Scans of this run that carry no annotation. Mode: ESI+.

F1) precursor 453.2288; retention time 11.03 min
strong (>30%): 339.2833 169.0227 112.9975
medium (5-30%): 453.2241 342.3014 341.2980 340.2863 265.2446 187.0335 170.0281 135.1123 121.0988 109.0989 95.0832 94.9871
weak (<5%): 248.2374 163.1456 149.1302

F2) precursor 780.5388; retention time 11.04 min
strong (>30%): 780.5378 721.4672 453.2282 184.0709 146.9781
medium (5-30%): 724.4825 723.4798 722.4810 599.4908 597.4774 577.5103 575.4938 572.5146 498.2610 477.2215 455.2505 454.2314 447.1674

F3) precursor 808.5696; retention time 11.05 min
strong (>30%): 808.5709 806.5540 749.4968 627.5266 625.5031 623.4937 146.9789
medium (5-30%): 751.5237 750.4972 748.4804 507.1953 495.2446 483.2362 469.2245 184.0681 136.0738 129.0971 120.0791

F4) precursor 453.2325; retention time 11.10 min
strong (>30%): 341.3018 339.2869 169.0242 112.9983
medium (5-30%): 342.3066 340.2915 265.2497 187.0338 170.0263 149.1334 121.0994 111.1163
weak (<5%): 247.2361 163.1461 135.1141 114.0020 109.1002

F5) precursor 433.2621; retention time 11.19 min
strong (>30%): 169.0219 112.9968
medium (5-30%): 433.2561 170.0243 94.9873
weak (<5%): 431.2418 139.0107 137.1271 95.0814

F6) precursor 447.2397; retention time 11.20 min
strong (>30%): 447.2404 339.2814 314.2728 313.2659 169.0232 112.9976
medium (5-30%): 347.8713 337.2696 337.1989 265.2437 187.0291 169.0513 151.1444 149.0197 144.0688 134.9789 123.1129 109.0977

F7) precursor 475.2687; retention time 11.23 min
strong (>30%): 475.2696 473.2513 342.2992 341.2963 339.2827 134.9790
medium (5-30%): 363.2802 345.2035 340.2851 307.0960 285.2714 209.0130 176.9882 169.0237 121.1029 112.9945 111.1136 97.0988

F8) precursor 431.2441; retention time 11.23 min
strong (>30%): 169.0215 112.9962
medium (5-30%): 431.2465 219.1213 191.0023
weak (<5%): 363.2091 296.1989 271.1604 207.1328 205.1977 198.1044 188.9982 177.1255 163.1454 134.9760 109.0952 105.9773 95.0832

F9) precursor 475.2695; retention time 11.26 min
strong (>30%): 475.2694 473.2525 342.3010 341.2972 134.9784
medium (5-30%): 457.2603 443.2499 381.2898 379.2762 363.2704 340.2842 339.2815 285.2690 209.0152 176.9882 169.0212 112.9974 109.0989

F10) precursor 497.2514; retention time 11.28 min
strong (>30%): 497.2495 465.2251 341.2965 169.0212 156.9602
medium (5-30%): 495.2325 466.2293 463.2132 441.2072 423.2278 342.2994 339.2800 212.9849 187.0312 184.0693 170.0260 124.9336 112.9950

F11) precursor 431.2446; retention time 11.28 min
strong (>30%): 169.0216 112.9967
medium (5-30%): 431.2415 337.2631 191.0041 170.0243
weak (<5%): 345.1919 332.1294 275.0306 267.1278 173.1025 158.9707 151.0106 134.9807 134.0217 133.0960 107.0832 104.0402

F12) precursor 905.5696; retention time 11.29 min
strong (>30%): 341.2971 169.0218
medium (5-30%): 435.2773 433.2606 342.3000 339.2814 187.0329 170.0242 112.9963
weak (<5%): 497.2492 475.2704 457.2563 436.2794 340.2848

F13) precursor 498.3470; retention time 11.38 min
strong (>30%): 341.2986 169.0222
medium (5-30%): 465.2231 435.2789 342.3029 339.2791 187.0326 170.0254 156.9606 140.0644 112.9971
weak (<5%): 495.2374 327.2758 285.2719 267.2637 212.9895 123.1097 95.0815

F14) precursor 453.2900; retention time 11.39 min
strong (>30%): 341.2993 169.0224 112.9975
medium (5-30%): 342.3018 339.2827 187.0314
weak (<5%): 343.3050 285.2737 267.2612 170.0261 109.0983

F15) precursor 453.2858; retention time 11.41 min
strong (>30%): 341.2965 169.0210 112.9966
medium (5-30%): 342.2994 339.2804 187.0302 170.0239
weak (<5%): 343.3009 340.2845 285.2722 109.0980 95.0826

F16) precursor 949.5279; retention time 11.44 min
strong (>30%): 497.2487
medium (5-30%): 499.2592 498.3406 498.2543 495.2364 475.2702 436.2776 435.2766 342.3003 341.2966 169.0205
weak (<5%): 500.2614 496.2259 476.2666 465.2211 435.3285 156.9575 155.0742

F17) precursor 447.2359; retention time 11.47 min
strong (>30%): 447.2379 339.2774 313.2646 275.0345 169.0217 160.9677 158.9725 112.9949
medium (5-30%): 445.2583 341.2899 337.2694 315.2741 209.0098 205.1032 187.0325 129.0666 128.0484 106.8547

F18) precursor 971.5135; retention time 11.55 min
strong (>30%): 971.5136 497.2507
medium (5-30%): 519.2085 498.2523 489.1967 465.2208
weak (<5%): 520.2076 517.1898 499.2523 496.2340 495.2300 475.2688 341.2924 252.9496

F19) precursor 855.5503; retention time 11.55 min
strong (>30%): 497.2513
medium (5-30%): 498.2521 495.2372 475.2674 465.2234 341.2939 169.0245
weak (<5%): 499.2595 497.3304 466.2285

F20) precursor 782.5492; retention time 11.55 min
strong (>30%): 498.2533 497.2506 184.0685 146.9775
medium (5-30%): 782.5465 780.5365 723.4770 722.4648 721.4579 599.4940 597.4695 577.4992 575.4894 499.2625 465.2234
weak (<5%): 724.4824 475.2675 466.2259

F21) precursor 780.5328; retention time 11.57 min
strong (>30%): 497.2505
medium (5-30%): 780.5382 723.4746 721.4642 599.4866 597.4705 499.2557 498.2533 465.2245 184.0683 146.9778
weak (<5%): 724.4864 722.4640 598.4786 577.5048 575.4882 341.2945 156.9557

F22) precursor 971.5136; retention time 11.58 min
strong (>30%): 971.5136 498.2523 497.2501
medium (5-30%): 969.4968 643.3493 521.2419 520.2163 508.2015 496.2472 495.2337 475.2718 467.2304 466.2274 465.2258 351.1892 346.9359 341.2945 156.9590

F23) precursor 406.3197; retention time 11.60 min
strong (>30%): 360.3145 169.0208 112.9980
medium (5-30%): 406.3196 322.2128 279.2537 240.1425 239.0686 206.9639 194.9164 175.1075 170.0252 162.9802 158.9753 151.0170 139.0134 94.9862 75.0945

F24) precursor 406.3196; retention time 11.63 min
strong (>30%): 169.0204 112.9960
medium (5-30%): 361.3205 361.2403 360.3164 339.2131 321.1938 273.1419 259.1020 224.0609 215.0484 200.9399 189.0334 183.1116 174.2140 173.1268 170.0309 150.9436

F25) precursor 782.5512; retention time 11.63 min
strong (>30%): 184.0692
medium (5-30%): 782.5524 780.5325 723.4747 721.4595 600.4821 599.4882 597.4748 498.2520 497.2505 475.2653 465.2266 370.1077 169.0181 146.9776 112.9968
weak (<5%): 577.4980 362.8016

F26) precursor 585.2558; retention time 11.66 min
strong (>30%): 300.1344 299.1305
medium (5-30%): 557.9944 378.2358 341.2933 301.1409 300.1765 297.1120 287.1354 286.1267 271.1357 238.1032 227.1159 211.0847 169.0192 142.0615 136.0577 131.0600

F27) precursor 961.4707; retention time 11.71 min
strong (>30%): 961.4644 509.1938 342.2946 341.2891 336.9272 187.0277
medium (5-30%): 943.4453 661.1945 660.1976 659.1960 603.1767 601.1686 524.1994 394.9438 351.9242 338.9135 282.9549 260.9503

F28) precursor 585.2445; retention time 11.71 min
strong (>30%): 299.1260
medium (5-30%): 585.2405 557.9806 497.2527 465.2181 457.3286 342.3001 341.2904 317.2773 301.1294 300.1283 287.1215 286.1180 227.1145 207.0862 192.0568 169.0254
weak (<5%): 207.1291

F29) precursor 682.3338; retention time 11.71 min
strong (>30%): 638.2771 637.2755 582.2248 581.2194 525.1597
medium (5-30%): 682.3329 637.3977 583.2270 527.1559 526.1602 497.2407 475.2607 470.1316 469.1161 458.2430 449.1360 393.0648 140.0644

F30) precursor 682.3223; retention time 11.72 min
strong (>30%): 638.2701 637.2673 582.2119 581.2087 393.0580
medium (5-30%): 639.2733 583.2200 526.1556 525.1498 498.2442 497.3692 497.2353 469.0908 337.0715 336.9984 233.1372 226.9328 121.0981

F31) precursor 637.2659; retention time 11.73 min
strong (>30%): 637.2648 582.2119 581.2069 525.1478 393.0610 337.0027
medium (5-30%): 583.2091 526.1506 497.2345 470.0955 469.0911 394.0703 338.0057 163.0013 147.1080 133.0967
weak (<5%): 527.1521 239.0305

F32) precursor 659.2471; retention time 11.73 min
strong (>30%): 659.2484
medium (5-30%): 640.2730 582.2065 562.4477 526.1730 497.2247 391.1456 337.1560 310.0399 268.1025 266.0786 238.0480 210.0702 194.1492 188.9997 151.9825 149.1204 137.9802

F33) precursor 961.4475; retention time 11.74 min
strong (>30%): 659.1850 342.2845 341.2811
medium (5-30%): 961.4463 775.4352 677.1965 509.1880 477.2208 392.9447 389.9357 354.9177 351.9220 338.9180 336.9163 333.9128 321.2201 298.9665 169.0149

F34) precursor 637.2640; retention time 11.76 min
strong (>30%): 637.2650 582.2056 581.2040 525.1464 393.0608 337.0007
medium (5-30%): 583.2109 526.1520 497.2258 469.0914 394.0634 338.0056 239.0294 163.0065 147.1068
weak (<5%): 413.0380 260.9699 148.1080

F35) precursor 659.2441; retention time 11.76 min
strong (>30%): 659.2463
medium (5-30%): 639.2574 595.1086 582.2001 475.2795 475.2443 379.2762 353.2072 348.8573 328.1094 324.9880 300.1951 269.0949 257.9085 247.2034 202.0148 179.1712 173.1221

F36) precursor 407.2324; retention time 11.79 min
strong (>30%): 169.0178 112.9922
medium (5-30%): 405.1517 340.2082 323.9988 321.1891 303.0837 297.0888 274.9524 260.9684 239.1187 239.0584 195.0234 186.9774 159.9715 155.0023 147.1095 94.9840

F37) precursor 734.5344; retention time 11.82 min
strong (>30%): 184.0648
medium (5-30%): 734.5291 586.7656 475.2653 452.2431 434.2983 341.2852 333.9423 309.1735 282.8930 185.0679 171.9873 169.0143 95.0789
weak (<5%): 349.1873 334.8073 281.1671 164.1382

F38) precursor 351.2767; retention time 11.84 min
strong (>30%): 351.2786 333.2685 179.1347 167.1364
medium (5-30%): 334.2734 305.2748 277.1997 230.1328 179.1688 168.1382 163.1396 153.1269 151.1428 133.0940 123.0748 109.0968 107.0816 93.0672

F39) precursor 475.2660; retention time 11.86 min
strong (>30%): 475.2667 341.2940
medium (5-30%): 457.2580 381.2852 342.2987 209.0121 134.9769
weak (<5%): 444.2499 443.2395 382.2896 367.3080 343.3003 339.2795 307.1005 176.9869 123.1109 109.0952 95.0805

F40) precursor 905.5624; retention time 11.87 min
strong (>30%): 435.2742 341.2946 169.0209
medium (5-30%): 436.2764 342.2973 339.2787 187.0307 112.9956
weak (<5%): 343.3023 171.0217 170.0242

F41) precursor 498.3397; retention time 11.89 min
strong (>30%): 341.2926 169.0195
medium (5-30%): 466.2245 465.2202 435.2721 367.3084 342.2973 339.2757 313.2682 187.0373 187.0338 184.0661 156.9586 124.9322 112.9946
weak (<5%): 170.0243 139.0675 137.1612

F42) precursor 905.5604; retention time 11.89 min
strong (>30%): 435.2719 341.2940 169.0196
medium (5-30%): 436.2773 342.2979 187.0294 112.9957
weak (<5%): 343.2984 339.2776 170.0244

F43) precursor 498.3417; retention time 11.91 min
strong (>30%): 341.2949 169.0206 112.9950
medium (5-30%): 466.2286 465.2205 367.3104 343.3040 342.2998 339.2820 170.0241 156.9581 124.9335
weak (<5%): 340.8638 337.2365 212.9807 187.0509 187.0276 109.0982

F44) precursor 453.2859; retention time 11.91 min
strong (>30%): 341.2951 169.0207 112.9961
medium (5-30%): 342.2988 187.0308
weak (<5%): 343.2994 339.2781 285.2689 95.0821

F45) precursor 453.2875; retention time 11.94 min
strong (>30%): 341.2971 169.0214 112.9968
medium (5-30%): 342.2996 339.2816 187.0324 170.0255 95.0818
weak (<5%): 285.2714 109.0987

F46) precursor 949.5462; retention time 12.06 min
strong (>30%): 498.2627 497.2603 475.2773
medium (5-30%): 651.3271 602.0173 501.2899 499.2772 496.3737 496.2509 495.2395 476.2761 465.2328 436.2874 435.2851 362.1048 341.3024 169.0266 138.0535

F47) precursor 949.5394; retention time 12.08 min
strong (>30%): 497.2556
medium (5-30%): 852.4526 501.2871 498.3458 498.2592 495.2403 475.2715 435.2739 362.1697 342.2996 341.3021 304.1711 272.1012 169.0227 159.0771 134.9782 112.0885 104.1060

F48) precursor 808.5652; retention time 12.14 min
strong (>30%): 808.5667 625.5008 603.5213 146.9766
medium (5-30%): 751.5073 750.4976 749.4948 627.5154 626.5049 624.4791 623.4993 606.5344 604.5342 465.2275 185.0730 184.0686 156.9568 147.9826

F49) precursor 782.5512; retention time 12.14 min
strong (>30%): 184.0688 146.9779
medium (5-30%): 782.5530 780.5378 724.4784 723.4754 600.4915 599.4895 578.5071 577.5056 497.2503 185.0726
weak (<5%): 725.4974 722.4667 721.4677 603.4856 597.4688 389.2959

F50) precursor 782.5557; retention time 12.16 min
strong (>30%): 184.0693
medium (5-30%): 782.5529 780.5374 723.4761 721.4729 599.4892 597.4795 577.5072 146.9778
weak (<5%): 724.4861 600.4934 578.5202 497.2501 185.0708

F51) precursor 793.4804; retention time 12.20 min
strong (>30%): 605.5443 509.2118 497.2566 341.3030 185.0755 184.0702
medium (5-30%): 791.5765 607.5511 606.5656 605.5898 528.2162 527.2211 525.2194 475.2736 339.1941 242.9535 146.9798 120.0791

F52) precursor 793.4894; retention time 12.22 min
strong (>30%): 605.5535 185.0775 184.0716
medium (5-30%): 611.4954 607.5507 606.5539 547.2308 525.2205 524.2202 511.2191 509.2163 497.2592 491.2035 339.2879 326.9864 258.9893 242.9548 239.9470

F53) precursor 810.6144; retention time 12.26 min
strong (>30%): 184.0759 146.9830
medium (5-30%): 810.6118 808.5939 751.5504 750.5391 749.5208 629.5570 628.1571 625.5352 617.5109 603.5444 498.2658 497.2674 341.3070 216.1455 208.0014 145.0611

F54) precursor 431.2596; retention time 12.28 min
strong (>30%): 169.0273 113.0011
medium (5-30%): 431.2542 380.8107 299.0839 252.9637 247.2454 244.9545 242.9600 215.0713 191.0060 189.0080 183.8727 180.0703 164.0846 158.9663 119.0967 110.9120

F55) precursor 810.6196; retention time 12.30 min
strong (>30%): 184.0776
medium (5-30%): 810.6145 808.6017 751.5342 749.5858 749.5272 677.6677 627.5530 624.6001 545.2424 497.3317 479.2654 435.2923 280.9701 146.9847 136.0791 129.1097 124.9981

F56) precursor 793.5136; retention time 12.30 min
strong (>30%): 606.5701 605.5643 184.0770
medium (5-30%): 607.5706 530.8013 509.2232 354.3082 341.3119 294.9991 269.1353 267.2755 242.9578 186.0879 185.0784 163.1579 125.0026 120.0824 116.8952

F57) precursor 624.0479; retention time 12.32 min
strong (>30%): 622.0439
medium (5-30%): 558.0293 540.0182
weak (<5%): 477.9997 476.0026 393.9789

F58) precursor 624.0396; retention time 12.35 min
strong (>30%): 622.0341
medium (5-30%): 558.0171 540.0100 477.9919 393.9742
weak (<5%): 541.0135 475.9948 455.9893

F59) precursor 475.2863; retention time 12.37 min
strong (>30%): 475.2859 341.3076 134.9813
medium (5-30%): 473.2657 457.2758 381.3004 363.1701 342.3134 339.2902 209.0191 176.9978
weak (<5%): 458.2790 444.2637 443.2577 367.3195 172.1276 169.0288 135.9883

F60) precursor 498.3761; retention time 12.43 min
strong (>30%): 465.2530 341.3185 187.0434 169.0320 113.0035
medium (5-30%): 466.2533 463.2345 396.1596 342.3199 340.3018 267.2878 251.2093 192.8833 184.0797 156.9685 103.0819 96.1311 94.9982

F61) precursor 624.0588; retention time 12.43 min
strong (>30%): 622.0573
medium (5-30%): 540.0281 478.0078
weak (<5%): 624.0589 558.0409 393.9837

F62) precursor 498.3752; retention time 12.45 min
strong (>30%): 465.2534 342.3240 341.3179 169.0309 156.9676 113.0023
medium (5-30%): 495.2727 469.2943 463.2389 399.2865 367.3387 339.3074 286.2976 212.9924 184.0810 166.0812 134.9843 97.1045

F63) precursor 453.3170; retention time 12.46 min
strong (>30%): 341.3185 169.0314 113.0040
medium (5-30%): 342.3206 339.3012 187.0445 123.1206
weak (<5%): 343.3254 285.2892 267.2787 189.0480 170.0350 109.1057 95.0886

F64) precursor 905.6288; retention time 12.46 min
strong (>30%): 342.3215 341.3177 169.0312
medium (5-30%): 625.3505 585.3047 581.7560 436.3095 435.3058 404.3152 343.3302 339.2990 328.2484 305.9901 201.1245 189.8799 187.0441 113.0025 94.9921

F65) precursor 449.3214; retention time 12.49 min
strong (>30%): 341.3188 339.3034 169.0320 113.0036
medium (5-30%): 447.2996 447.2552 357.1033 340.3127 267.1150 247.2452 230.1474 197.2390 187.0425 121.1027 109.1041 102.0991 97.0707 95.0852

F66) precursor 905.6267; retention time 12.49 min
strong (>30%): 341.3172 169.0322
medium (5-30%): 721.3535 553.6338 528.2939 497.2816 475.2920 473.2767 465.2552 448.2621 435.3079 342.3175 339.3006 306.0226 305.9918 284.1391 266.2677 171.0351

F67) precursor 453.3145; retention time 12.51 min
strong (>30%): 341.3183 169.0317 113.0035
medium (5-30%): 342.3217 340.3050 339.3029 187.0434 170.0371
weak (<5%): 343.3249 285.2878 267.2809 173.1577 171.0342 113.0287 109.1058 94.9909

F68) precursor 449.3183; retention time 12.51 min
strong (>30%): 341.3163 339.3027 169.0319 113.0036
medium (5-30%): 340.3068 298.9912 283.0542 265.2693 191.1804 179.2272 170.0399 154.9406 151.1559 149.1439 149.1026 133.9929 111.1199 111.0842

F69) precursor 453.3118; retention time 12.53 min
strong (>30%): 341.3158 169.0308 113.0030
medium (5-30%): 342.3196 187.0413 170.0352
weak (<5%): 343.3163 340.3006 339.3002 114.0055 95.0849

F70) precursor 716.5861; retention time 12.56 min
strong (>30%): 264.2759
medium (5-30%): 538.5306 537.5595 537.5167 536.5250 520.5237 519.5157 518.5096 506.5070 475.2957 282.2906 265.2810 253.2819 252.2763 237.2258 201.2160 184.0782 141.0053

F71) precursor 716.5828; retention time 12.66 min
strong (>30%): 264.2738
medium (5-30%): 699.5773 538.5245 537.5138 536.5135 520.5129 519.5122 518.5026 507.5081 506.5055 282.2834 272.2634 265.2783 252.2737
weak (<5%): 698.5645 339.2018 284.2980 184.0783

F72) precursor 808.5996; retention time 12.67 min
strong (>30%): 808.5975 625.5237 184.0771
medium (5-30%): 750.5302 749.5248 626.5302 604.5485 603.5463 511.2714 504.3502 465.2287 260.9632 208.0296 208.0033 183.9762 156.9647 146.9856 125.0067

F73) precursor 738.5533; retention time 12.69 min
strong (>30%): 738.5560 184.0752
medium (5-30%): 735.5834 512.3334 497.2596 436.8886 433.2565 315.8874 314.2854 267.1771 232.0824 224.9071 203.1099 185.0761 169.0289 145.9131 122.9904 121.1018

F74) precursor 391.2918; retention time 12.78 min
strong (>30%): 149.0253
medium (5-30%): 389.3473 389.2556 375.1816 373.4087 310.8216 303.9177 301.2517 247.9411 246.0229 222.0785 204.9417 181.0489 151.0236 150.0305 149.0610 149.0028 137.0008

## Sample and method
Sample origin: Homo sapiens
Mass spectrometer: maXis
Method: aqueous extract, maXis
Material: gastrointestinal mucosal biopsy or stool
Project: Human dataset
